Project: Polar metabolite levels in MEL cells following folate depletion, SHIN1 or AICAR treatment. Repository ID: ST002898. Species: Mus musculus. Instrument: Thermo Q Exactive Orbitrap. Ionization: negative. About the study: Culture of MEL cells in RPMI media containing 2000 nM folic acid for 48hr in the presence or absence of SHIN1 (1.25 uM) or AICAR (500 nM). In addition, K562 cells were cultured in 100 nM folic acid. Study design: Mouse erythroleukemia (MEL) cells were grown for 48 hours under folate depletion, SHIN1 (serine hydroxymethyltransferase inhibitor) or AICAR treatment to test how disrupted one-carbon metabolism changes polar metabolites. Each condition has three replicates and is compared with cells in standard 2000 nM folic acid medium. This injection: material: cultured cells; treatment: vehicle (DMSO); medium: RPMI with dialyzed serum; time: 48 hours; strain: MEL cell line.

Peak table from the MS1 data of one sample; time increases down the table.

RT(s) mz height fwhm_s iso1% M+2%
907 95.980 1.9e5 7 - -
914 96.977 1.3e5 9 - -
914 209.009 9.4e4 111 13 -
919 99.009 2.4e5 15 - -
919 211.025 1.4e5 57 - -
922 238.892 1.2e5 19 - -
923 89.024 2.7e5 15 - -
928 258.921 1.2e5 281 - -
929 89.024 2.8e5 18 - -
929 306.010 7.1e4 12 - -
931 75.009 3.6e5 30 - -
931 99.009 2.6e5 10 - -
931 95.980 2.1e5 18 - -
931 90.971 1.9e5 42 - -
931 96.977 1.5e5 37 - -
932 318.858 1.3e5 15 - -
937 406.902 1.6e5 167 - -
937 116.983 1.6e5 16 - -
941 94.993 2.8e5 118 - -
941 95.980 2.0e5 21 - -
943 128.035 3.2e5 7 - -
943 75.009 3.1e5 12 4 -
943 170.997 7.8e4 153 - -
947 128.035 3.1e5 34 - -
950 100.986 3.2e5 7 - -
958 89.024 2.9e5 24 - -
959 95.980 2.1e5 10 - -
962 75.009 3.5e5 37 - -
964 328.925 1.5e5 193 - -
970 241.035 3.8e5 60 11 -
970 95.980 1.9e5 9 - -
971 89.024 2.5e5 9 - -
971 283.009 8.0e4 34 - -
974 239.019 4.8e5 61 - -
976 96.977 1.3e5 18 - -
976 120.972 9.9e4 177 - -
977 99.009 2.3e5 12 - -
979 90.971 1.8e5 27 - -
982 99.009 2.0e5 9 - -
991 89.024 2.5e5 15 - -
994 99.009 2.0e5 8 - -
995 314.886 8.0e4 192 - -
1002 94.993 3.5e5 30 - -
1002 75.009 3.2e5 51 - -
1002 313.931 2.3e5 96 - -
1002 99.009 2.2e5 9 - -
1004 95.980 1.9e5 30 - -
1004 90.971 1.8e5 11 - -
1004 96.977 1.3e5 33 - -
1007 89.024 2.6e5 11 - -
1007 99.009 2.0e5 12 - -
1007 250.947 1.2e5 205 - -
1010 128.035 2.6e5 18 - -
1013 90.971 1.7e5 14 - -
1015 89.024 2.5e5 18 - -
1018 76.970 2.2e5 33 - -
1019 96.977 1.1e5 8 - -
1027 90.971 1.6e5 37 - -
1027 96.977 1.3e5 93 - -
1028 154.960 8.1e4 236 - -
1030 94.993 3.6e5 9 - -
1030 154.947 2.2e5 26 - -
1034 172.970 1.6e5 223 - -
1034 254.919 8.2e4 159 - -
1040 94.993 3.6e5 6 - -
1040 75.008 2.7e5 11 - -
1040 140.978 1.6e5 45 - -
1042 122.967 2.4e5 32 - -
1045 146.966 3.6e5 17 - -
1051 548.815 6.0e4 12 - -
1052 105.019 7.6e5 35 - -
1054 99.009 2.8e5 15 - -
1054 95.980 1.8e5 117 - -
1055 75.009 3.4e5 45 - -
1055 89.024 2.8e5 57 - -
1055 156.943 1.4e5 35 - -
1055 88.004 1.3e5 71 - -
1055 101.981 1.3e5 19 - -
1055 140.965 1.1e5 19 - -
1056 128.035 3.0e5 28 - -
1056 134.985 1.1e5 50 - -
1058 188.929 8.9e4 6 - -
1059 352.894 9.2e4 16 - -
1059 100.989 8.0e4 9 - -
1061 262.907 1.4e5 14 - -
1061 222.914 1.2e5 27 - -
1061 719.431 7.6e4 9 - -
1064 303.902 1.3e5 14 - -
1064 940.691 7.0e4 13 - -
1065 188.930 2.7e5 17 - -
1065 966.013 1.8e5 16 - -
1065 100.982 1.6e5 11 - -
1065 228.957 6.8e4 9 - -
1067 200.957 2.5e5 39 - -
1067 478.857 1.7e5 26 - -
1067 344.877 1.6e5 24 - -
1067 246.929 1.5e5 32 - -
1067 356.884 1.4e5 24 - -
1067 296.918 9.3e4 10 - -
1067 164.955 6.5e4 7 - -
